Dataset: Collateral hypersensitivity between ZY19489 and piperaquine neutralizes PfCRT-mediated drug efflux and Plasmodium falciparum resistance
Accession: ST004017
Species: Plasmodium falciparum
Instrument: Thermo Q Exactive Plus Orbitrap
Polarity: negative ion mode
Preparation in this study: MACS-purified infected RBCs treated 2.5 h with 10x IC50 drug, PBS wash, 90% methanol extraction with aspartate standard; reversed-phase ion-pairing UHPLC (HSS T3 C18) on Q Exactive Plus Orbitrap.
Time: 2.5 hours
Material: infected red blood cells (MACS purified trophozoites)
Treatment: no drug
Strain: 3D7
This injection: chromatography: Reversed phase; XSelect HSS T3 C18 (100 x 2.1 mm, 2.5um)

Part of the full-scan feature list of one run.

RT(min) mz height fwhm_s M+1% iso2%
19.56 425.220 6.5e4 3 - -
19.56 656.488 6.2e4 2 - -
19.57 432.332 4.0e5 7 - -
19.57 471.293 3.8e5 5 - -
19.57 403.238 3.8e5 6 20 34
19.57 449.265 3.5e5 6 24 -
19.57 338.235 3.3e5 11 25 -
19.57 408.311 3.2e5 6 - -
19.57 543.226 2.9e5 5 28 -
19.57 666.472 2.3e5 5 35 -
19.57 757.512 2.1e5 3 39 -
19.57 430.257 1.9e5 6 - -
19.57 652.493 1.8e5 5 30 -
19.57 576.403 1.7e5 5 - -
19.57 668.488 1.6e5 5 46 -
19.57 716.558 1.6e5 5 40 -
19.57 402.341 1.4e5 6 - -
19.57 690.509 1.4e5 4 - -
19.57 544.288 1.4e5 6 - -
19.57 565.208 1.3e5 4 - -
19.57 694.576 1.2e5 3 - -
19.57 594.414 1.2e5 6 - -
19.57 441.407 1.2e5 5 - -
19.57 665.524 1.1e5 3 - -
19.57 719.535 1.0e5 5 - -
19.57 611.539 9.8e4 3 - -
19.57 648.461 9.5e4 7 - -
19.57 489.214 9.2e4 11 - -
19.57 665.488 8.9e4 2 - -
19.57 707.498 8.0e4 3 - -
19.57 692.488 7.9e4 3 - -
19.57 649.555 7.5e4 3 - -
19.57 543.292 7.3e4 3 - -
19.57 366.257 7.2e4 3 - -
19.57 331.261 6.6e4 7 - -
19.58 730.504 5.2e5 5 43 -
19.58 667.504 4.5e5 5 36 -
19.58 716.488 4.4e5 4 41 -
19.58 295.240 4.4e5 6 19 -
19.58 467.187 3.3e5 6 25 -
19.58 463.250 2.2e5 6 - -
19.58 431.336 2.1e5 6 - -
19.58 624.461 1.7e5 4 - -
19.58 470.398 1.3e5 10 - -
19.58 431.314 1.2e5 19 - -
19.58 583.507 1.1e5 4 - -
19.58 333.232 1.0e5 6 - -
19.58 487.302 1.0e5 5 - -
19.58 681.520 1.0e5 5 - -
19.58 680.597 7.9e4 6 - -
19.58 507.256 7.5e4 4 - -
19.58 364.282 6.7e4 3 - -
19.59 703.540 3.7e5 5 47 -
19.59 260.187 3.6e5 5 - -
19.59 358.225 2.8e5 77 - -
19.59 344.224 2.7e5 7 - -
19.59 461.183 2.3e5 5 - -
19.59 398.211 2.0e5 6 - -
19.59 634.482 1.7e5 6 33 -
19.59 782.712 1.5e5 7 38 -
19.59 545.285 1.5e5 6 - -
19.59 568.435 1.4e5 8 - -
19.59 394.225 1.4e5 19 - -
19.59 336.292 1.3e5 5 - -
19.59 351.230 1.1e5 51 - -
19.59 411.252 9.5e4 37 - -
19.59 415.355 7.8e4 13 - -
19.59 562.424 7.1e4 10 - -
19.59 400.208 6.4e4 4 - -
19.59 308.260 5.9e4 3 - -
19.59 717.520 5.9e4 3 - -
19.59 721.514 5.9e4 2 - -
19.60 384.196 2.1e5 6 - -
19.60 362.218 2.0e5 5 - -
19.60 361.222 8.3e4 3 - -
19.60 495.261 6.8e4 3 - -
19.61 263.214 5.0e5 6 17 -
19.61 636.461 3.6e5 5 32 -
19.61 263.130 3.3e5 7 17 -
19.61 410.340 9.3e4 6 - -
19.61 304.194 8.2e4 11 - -
19.62 595.507 2.1e5 5 30 -
19.62 636.534 1.7e5 6 39 -
19.62 352.262 8.4e4 6 - -
19.62 430.302 7.9e4 18 - -
19.62 392.318 7.2e4 9 - -
19.62 815.404 7.2e4 2 - -
19.62 526.387 6.7e4 5 - -
19.62 386.193 6.2e4 3 - -
19.62 346.278 6.2e4 16 - -
19.62 631.435 5.7e4 2 - -
19.63 604.471 3.9e5 5 36 -
19.63 348.219 2.6e5 29 20 -
19.63 301.250 1.4e5 7 - -
19.63 783.213 1.0e5 8 - -
19.63 535.413 9.0e4 4 - -
19.63 525.392 8.5e4 5 - -
19.63 617.419 7.7e4 3 - -
19.63 514.286 6.6e4 2 - -
19.63 582.451 6.4e4 4 - -
